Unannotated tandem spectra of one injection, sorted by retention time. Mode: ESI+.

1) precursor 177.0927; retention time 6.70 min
{"mz": [43.0213,55.0552,59.0502,69.0505,70.0667,71.0690,72.0474,74.0086,78.9886,84.0457,85.0433,113.0748,114.0843,134.1023], "intensity": [22,11,11,11,100,98,11,11,11,11,55,33,22,71]}

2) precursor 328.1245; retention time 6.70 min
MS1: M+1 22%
{"mz": [57.0734,70.0679,98.9861,110.0718,150.0587,155.0490,156.0779,167.0916,180.0746,199.0782,239.0747,266.0817,283.1010,310.0532], "intensity": [40,60,40,60,40,40,40,40,40,80,60,60,100,60]}

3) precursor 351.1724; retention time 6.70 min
{"mz": [74.0062,76.0218,84.0470,85.0317,99.0574,116.0228,119.0318,162.0276,177.0361,179.0557,199.0782,204.0483,205.0311,351.1747], "intensity": [19,43,25,67,19,19,100,64,35,51,25,25,31,25]}

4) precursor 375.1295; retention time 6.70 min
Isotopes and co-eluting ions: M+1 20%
{"mz": [70.0667,72.0820,73.0361,84.0818,85.0317,86.0963,87.0601,106.0515,110.0364,128.0480,197.0706,225.0618,243.0853,254.1018], "intensity": [8,5,3,5,3,3,3,3,100,26,7,5,23,5]}

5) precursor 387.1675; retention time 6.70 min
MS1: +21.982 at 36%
{"mz": [60.0828,86.0989,110.0364,125.0035,184.0796,328.0298,346.0579], "intensity": [3,11,3,3,100,3,3]}

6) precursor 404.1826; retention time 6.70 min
{"mz": [86.0989,104.1095,140.0933,141.1048,142.1099,143.9942,152.0519,157.0134,169.0922,178.9410,184.0853,229.1323,254.1667,258.1141], "intensity": [16,83,8,8,8,8,8,8,16,8,40,24,16,100]}

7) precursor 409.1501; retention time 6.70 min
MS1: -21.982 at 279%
{"mz": [70.0679,72.0689,76.0243,77.0262,81.0351,101.0719,112.0519,116.0183,146.9844,209.1060,226.0750,237.1035,350.0747,368.0407], "intensity": [6,6,6,6,12,6,12,6,18,12,100,12,12,12]}

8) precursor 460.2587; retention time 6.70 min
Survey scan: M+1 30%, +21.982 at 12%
{"mz": [70.0667,116.0713,125.1292,129.1046,154.1421,158.0983,175.1209,198.1255,216.1409,226.0792,244.1799,309.1679,327.1777,460.2619], "intensity": [16,11,11,100,11,11,11,11,31,11,16,21,16,38]}

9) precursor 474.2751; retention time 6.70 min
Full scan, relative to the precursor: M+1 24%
{"mz": [74.0630,129.1062,184.0796,185.0916,212.1471,230.1631,244.1777,264.1093,265.1151,323.1887,341.1993,344.0764,345.0834,359.2052], "intensity": [7,100,19,7,7,28,7,16,20,34,8,47,62,7]}

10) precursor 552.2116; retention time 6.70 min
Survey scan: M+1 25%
{"mz": [128.0592,129.1062,129.8690,156.0814,229.1153,230.1311,281.1700,323.1913,344.0764,345.0756,406.1422,474.2785,508.2322,552.2109], "intensity": [3,14,3,3,6,6,6,6,8,6,8,8,6,100]}

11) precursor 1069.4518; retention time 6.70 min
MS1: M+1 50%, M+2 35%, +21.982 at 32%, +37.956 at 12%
{"mz": [166.8555,166.9608,189.8695,198.9136,253.0253,273.1567,295.2504,317.9023,552.2241,568.1165,778.3568,948.7106,1001.1705,1069.4520], "intensity": [4,4,4,4,4,4,4,4,16,8,8,8,8,100]}

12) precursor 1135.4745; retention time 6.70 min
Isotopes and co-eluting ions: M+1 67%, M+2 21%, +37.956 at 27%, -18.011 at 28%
{"mz": [158.8023,351.1115,375.2337,470.1221,578.3217,586.3286,593.2571,682.2938,761.2355,844.3545,1039.4518,1069.4796,1117.4502,1135.4825], "intensity": [12,12,18,12,18,12,18,30,18,33,18,24,47,100]}

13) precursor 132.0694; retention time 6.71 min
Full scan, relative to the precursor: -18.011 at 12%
{"mz": [41.0406,42.0360,43.0314,44.0515,46.0549,47.0637,58.0673,62.9318,68.0510,69.0715,72.0701,86.0624,90.0608,114.0693], "intensity": [16,5,11,66,5,5,27,100,48,11,5,64,11,5]}

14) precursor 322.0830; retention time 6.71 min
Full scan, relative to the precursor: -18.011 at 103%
{"mz": [70.0667,84.0444,86.0650,129.0200,130.0517,132.0676,155.0857,175.0261,181.0641,193.0333], "intensity": [100,7,3,3,6,4,5,3,4,3]}

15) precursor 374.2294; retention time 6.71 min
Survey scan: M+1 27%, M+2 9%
{"mz": [84.0444,115.0847,136.0656,157.0750,173.0996,185.1069,195.0771,212.1143,215.1194,228.1038,237.1057,270.1109,287.1447,374.2244], "intensity": [21,21,43,21,21,21,21,21,32,21,21,43,53,100]}

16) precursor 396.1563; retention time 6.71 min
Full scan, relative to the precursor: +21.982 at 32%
{"mz": [92.0523,102.0591,120.0475,168.0704,214.0777,259.0995,374.2298], "intensity": [3,2,100,2,3,2,2]}

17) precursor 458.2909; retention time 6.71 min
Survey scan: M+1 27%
{"mz": [70.0679,112.0906,120.0475,129.1062,130.0901,140.0883,197.1298,213.1369,302.1850,346.0317,353.2425,440.2857,441.2564,458.2952], "intensity": [24,18,30,34,12,18,12,12,18,24,24,24,24,100]}

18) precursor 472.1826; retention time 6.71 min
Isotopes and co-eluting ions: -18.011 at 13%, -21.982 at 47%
{"mz": [166.0632,178.0754,208.0688,210.0725,216.0211,226.0792,274.1122,297.1248,344.0686,352.0628,357.1625,374.0586,388.1184,455.1566], "intensity": [12,100,12,12,12,18,18,18,12,12,18,12,12,24]}

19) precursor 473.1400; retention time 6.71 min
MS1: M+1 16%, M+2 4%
{"mz": [81.0351,184.0796,246.0369,264.1070,344.0816], "intensity": [3,27,11,32,100]}

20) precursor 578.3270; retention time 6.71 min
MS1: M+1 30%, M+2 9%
{"mz": [72.0809,126.0632,159.1160,184.0815,186.0776,187.1181,189.1305,204.0944,246.0413,264.1047,286.1881,343.0475,344.0738,375.2337], "intensity": [4,13,6,20,4,10,13,19,10,37,17,4,100,10]}

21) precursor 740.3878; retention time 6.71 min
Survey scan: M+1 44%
{"mz": [72.0820,83.8886,84.0457,126.0584,159.1177,186.0814,189.1285,204.0924,286.1833,366.1558,375.2391,489.2728,578.3318,651.3400], "intensity": [4,4,8,20,8,16,16,20,16,72,97,16,100,8]}

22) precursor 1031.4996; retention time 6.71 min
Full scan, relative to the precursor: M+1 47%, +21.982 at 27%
{"mz": [189.1305,204.0924,274.1029,292.1218,366.1451,375.2391,489.2759,578.3284,657.2607,740.3836,942.4529,1031.5016], "intensity": [2,7,2,4,8,25,6,100,30,25,4,78]}

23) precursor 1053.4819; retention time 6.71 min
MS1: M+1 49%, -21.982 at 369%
{"mz": [366.1531,375.2310,454.1707,489.2728,578.3284,651.3256,657.2571,740.4027,762.3682,942.4487,969.2871,1031.5106,1050.2590,1053.4861], "intensity": [4,8,2,2,50,2,9,11,6,2,2,22,2,100]}

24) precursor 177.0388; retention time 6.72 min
{"mz": [42.0415,55.0198,69.0587,70.0702,71.0702,74.0086,76.0414,82.1000,83.0694,84.0496,85.0407,86.0650,114.0797,134.0990], "intensity": [10,10,10,38,100,29,10,10,10,10,53,10,29,19]}

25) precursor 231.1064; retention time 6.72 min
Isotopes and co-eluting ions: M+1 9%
{"mz": [70.0667], "intensity": [100]}

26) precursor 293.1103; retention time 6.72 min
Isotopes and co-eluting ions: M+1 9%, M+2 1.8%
{"mz": [56.0514,60.0457,74.0618,86.0624,88.0410,102.0577,104.0751,114.0572,132.0692,160.0658], "intensity": [2,2,7,9,8,3,2,14,100,52]}

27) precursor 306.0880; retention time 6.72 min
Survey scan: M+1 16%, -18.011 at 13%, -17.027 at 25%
{"mz": [56.0493,74.0618,76.0402,84.0457,85.0394,86.0624,88.0424,113.0359,130.0548,131.0504,132.0692,159.0787,160.0640,177.0379], "intensity": [9,57,15,34,11,10,8,7,30,18,100,10,61,24]}

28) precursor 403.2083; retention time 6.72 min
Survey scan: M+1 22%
{"mz": [70.0691,74.0606,76.0426,84.0470,102.0548,112.0906,115.0907,130.0516,158.0965,159.0822,169.0648,175.1246,269.1301,403.2104], "intensity": [23,23,9,9,23,14,9,18,18,14,14,27,14,100]}

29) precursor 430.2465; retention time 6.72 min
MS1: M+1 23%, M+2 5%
{"mz": [84.0831,116.0758,122.0777,129.1062,169.0648,186.1293,227.1454,244.1777,267.1602,279.1540,297.1635,315.1843,333.1864,430.2493], "intensity": [15,5,4,98,5,100,3,7,5,6,23,5,5,13]}

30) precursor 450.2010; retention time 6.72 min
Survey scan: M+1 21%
{"mz": [46.0645,97.0299,126.0584,129.1062,133.0643,136.0656,173.0940,186.1331,212.0815,213.0630,230.0778,247.1094,330.0896,430.2493], "intensity": [8,17,34,54,13,100,13,28,13,17,28,17,17,13]}

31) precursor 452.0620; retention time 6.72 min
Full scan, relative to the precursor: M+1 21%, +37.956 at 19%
{"mz": [97.0313,119.0410,130.0484,136.0688,186.0794,210.9512,219.0223,230.0799,247.1182,276.1052,280.9697,298.9906,354.0802,452.0645], "intensity": [2,2,2,100,2,2,2,2,2,2,2,5,4,4]}

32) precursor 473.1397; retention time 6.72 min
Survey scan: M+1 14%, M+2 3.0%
{"mz": [81.0339,184.0796,246.0391,264.1115,344.0789], "intensity": [4,25,14,29,100]}

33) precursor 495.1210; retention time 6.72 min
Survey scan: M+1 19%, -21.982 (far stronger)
{"mz": [81.0339,86.0989,136.0656,137.0690,184.0796,206.0546,246.0391,264.1069,268.0200,278.9873,306.9848,344.0789,366.0589,384.0645], "intensity": [7,4,4,3,15,4,21,29,5,3,23,100,20,7]}

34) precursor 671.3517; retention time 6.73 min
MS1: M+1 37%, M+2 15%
{"mz": [56.0440,72.0832,72.8993,86.8740,136.0688,141.1048,147.0610,169.1050,300.1801,428.0542,468.2590,503.2700,524.0811,542.0892], "intensity": [12,23,23,12,23,23,12,12,35,23,100,23,47,23]}

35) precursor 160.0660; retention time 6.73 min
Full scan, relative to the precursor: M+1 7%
{"mz": [50.9521,55.0563,56.0493,59.0005,60.0817,68.0522,69.0727,70.0679,71.0714,72.0844,83.0399,97.0645,100.0769,114.0452], "intensity": [11,32,11,11,21,21,11,11,11,11,11,21,100,21]}

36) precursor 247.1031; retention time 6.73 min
{"mz": [70.0667,84.0470,85.0329,86.0650,132.0724,136.0656,148.0717,149.0755], "intensity": [4,17,3,3,3,100,4,3]}

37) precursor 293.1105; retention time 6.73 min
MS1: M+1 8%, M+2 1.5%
{"mz": [56.0503,60.0457,74.0618,86.0611,88.0424,102.0577,104.0722,114.0572,132.0692,160.0658], "intensity": [2,3,6,8,9,4,3,14,100,50]}

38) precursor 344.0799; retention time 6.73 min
{"mz": [60.0457,74.0630,81.0351,86.0624,88.0424,98.9847,102.0563,104.0722,114.0557,132.0708,160.0658,166.0667,184.0815,264.1115], "intensity": [4,4,24,7,11,11,4,3,13,100,65,4,26,17]}

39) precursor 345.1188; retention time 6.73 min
{"mz": [44.0524,70.0644,81.0351,84.0470,110.0614,112.0787,127.0877,136.0656,156.0673,173.0996,184.0796,185.0839,265.1151,310.0606], "intensity": [10,23,4,4,3,3,37,6,13,100,4,4,4,4]}

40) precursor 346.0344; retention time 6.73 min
{"mz": [70.0655,72.0820,98.9875,115.1239,127.0893,136.0688,171.0128,173.0959,196.0499,214.0632,240.0339,256.0320,284.0333,302.0408], "intensity": [61,26,98,94,35,35,47,100,44,35,35,63,44,53]}

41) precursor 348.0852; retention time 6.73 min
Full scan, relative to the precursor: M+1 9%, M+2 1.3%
{"mz": [97.0313,136.0672], "intensity": [5,100]}

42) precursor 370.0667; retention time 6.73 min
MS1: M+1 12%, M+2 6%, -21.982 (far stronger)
{"mz": [97.0313,136.0672,158.0505], "intensity": [6,100,2]}

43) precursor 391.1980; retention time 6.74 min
{"mz": [60.0457,84.0831,88.0397,102.0591,129.1062,130.0885,136.0639,147.1156,149.0309,158.0470,198.1275,262.1555,373.1865,391.2032], "intensity": [17,67,41,17,98,60,81,72,77,17,17,70,23,100]}

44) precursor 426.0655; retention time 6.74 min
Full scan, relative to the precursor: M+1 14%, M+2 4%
{"mz": [97.0299,136.0672], "intensity": [10,100]}

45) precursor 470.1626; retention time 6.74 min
{"mz": [97.0299,130.0500,136.0639,137.0690,208.0688,226.0791,238.0782,243.0568,256.0882,274.1005,291.0802,311.0859,386.1164,434.1410], "intensity": [13,4,100,5,12,4,12,6,9,5,5,5,18,6]}

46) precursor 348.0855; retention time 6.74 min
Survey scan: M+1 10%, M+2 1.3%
{"mz": [97.0326,136.0688], "intensity": [6,100]}

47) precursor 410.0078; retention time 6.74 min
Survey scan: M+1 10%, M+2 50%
{"mz": [97.0299,119.0394,136.0672], "intensity": [3,2,100]}

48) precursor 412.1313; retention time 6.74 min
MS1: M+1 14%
{"mz": [86.0976,104.1109,130.0532,181.0281,184.0776,216.0932,227.9955,234.1092,245.0678,258.1184,291.0777,320.0808,394.1243,412.1286], "intensity": [6,100,7,5,14,11,10,6,5,15,5,7,6,13]}

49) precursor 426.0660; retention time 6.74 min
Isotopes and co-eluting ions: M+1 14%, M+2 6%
{"mz": [97.0299,136.0655], "intensity": [11,100]}

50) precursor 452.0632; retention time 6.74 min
{"mz": [97.0285,119.0394,126.0583,136.0655,137.0723,138.0613,168.0721,186.0794,204.0963,238.0825,249.1127,298.9929,434.1408,452.0643], "intensity": [4,2,2,100,2,2,2,2,3,2,4,4,3,4]}

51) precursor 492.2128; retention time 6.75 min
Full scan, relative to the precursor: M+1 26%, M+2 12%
{"mz": [69.0154,73.0325,85.0303,97.0312,115.0454,127.0401,133.0513,136.0688,163.0667,223.0653,241.0757,259.0925,295.1246,354.0695], "intensity": [16,33,49,33,82,33,100,33,82,33,33,33,33,33]}

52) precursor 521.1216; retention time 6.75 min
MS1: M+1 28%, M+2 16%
{"mz": [70.0667,76.0389,136.0622,137.0739,142.0311,158.0328,177.0360,202.0296,227.0754,243.0523,245.0678,277.0610,343.0551,418.0871], "intensity": [4,6,4,4,4,6,17,6,8,28,31,100,8,10]}

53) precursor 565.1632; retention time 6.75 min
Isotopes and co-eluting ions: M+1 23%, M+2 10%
{"mz": [177.0379,209.0592,211.0308,226.0896,231.0508,235.0326,258.0665,260.0820,286.0405,333.0811,361.0772,436.1138,490.1246,565.1588], "intensity": [13,6,15,6,21,8,28,24,12,15,35,100,83,30]}

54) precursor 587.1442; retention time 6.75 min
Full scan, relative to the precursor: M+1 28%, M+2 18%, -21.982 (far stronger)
{"mz": [151.0553,177.0379,211.0246,231.0465,235.0261,258.0575,260.0706,333.0785,361.0826,436.1138,458.0903,490.1277,565.1555,587.1418], "intensity": [7,12,12,12,9,15,12,19,34,100,14,83,25,55]}

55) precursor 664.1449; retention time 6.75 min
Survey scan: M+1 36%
{"mz": [97.0312,136.0622,200.9364,226.0790,232.0901,249.0506,314.9821,329.0205,425.1745,427.0137,428.0453,444.1125,524.0744,542.0889], "intensity": [5,20,5,5,17,5,5,7,5,100,60,7,48,29]}

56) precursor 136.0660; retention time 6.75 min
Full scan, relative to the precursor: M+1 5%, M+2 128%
{"mz": [65.0145,67.0323,77.0176,82.0465,92.0293,94.0450,109.0552,119.0409,136.0672], "intensity": [7,9,3,3,32,13,10,100,47]}

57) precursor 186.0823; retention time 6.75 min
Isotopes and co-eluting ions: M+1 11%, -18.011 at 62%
{"mz": [68.0510,69.0353,70.0655,80.0538,81.0351,84.0444,96.0467,97.0312,98.0626,99.0448,109.0317,126.0552,138.0596,144.0683], "intensity": [13,22,17,11,20,20,100,31,39,8,18,29,81,31]}

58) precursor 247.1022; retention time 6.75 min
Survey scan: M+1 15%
{"mz": [56.0545,84.0444,96.0495,101.0252,112.0400,119.0394,136.0655,138.0580,144.0649,148.0665,149.0772,174.0846,190.0766], "intensity": [2,12,3,3,3,2,100,2,2,12,2,3,3]}

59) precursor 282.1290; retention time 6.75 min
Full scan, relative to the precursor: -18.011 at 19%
{"mz": [56.0513,69.0365,74.0618,84.0470,85.0303,97.0299,98.0626,102.0576,109.0303,116.0712,120.0690,127.0401,136.0622,144.0683], "intensity": [19,16,100,12,57,9,25,34,12,16,82,23,12,12]}

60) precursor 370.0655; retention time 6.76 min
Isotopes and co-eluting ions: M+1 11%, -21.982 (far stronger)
{"mz": [69.0353,85.0290,97.0299,99.0839,102.0548,119.0149,120.0705,120.9669,136.0688,158.0469,234.9981,250.1029,256.0116,272.0891], "intensity": [10,10,20,5,5,45,10,62,15,100,20,45,10,15]}

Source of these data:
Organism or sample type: Homo sapiens
Mass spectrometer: ABI Sciex 6600 TripleTOF
Sample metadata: strain: MCF-7; genotype: wild type; material: breast cancer cells; chromatography: Reversed phase; ACQUITY UPLC BEH Amide (100 x 2.1mm,1.7um)
Data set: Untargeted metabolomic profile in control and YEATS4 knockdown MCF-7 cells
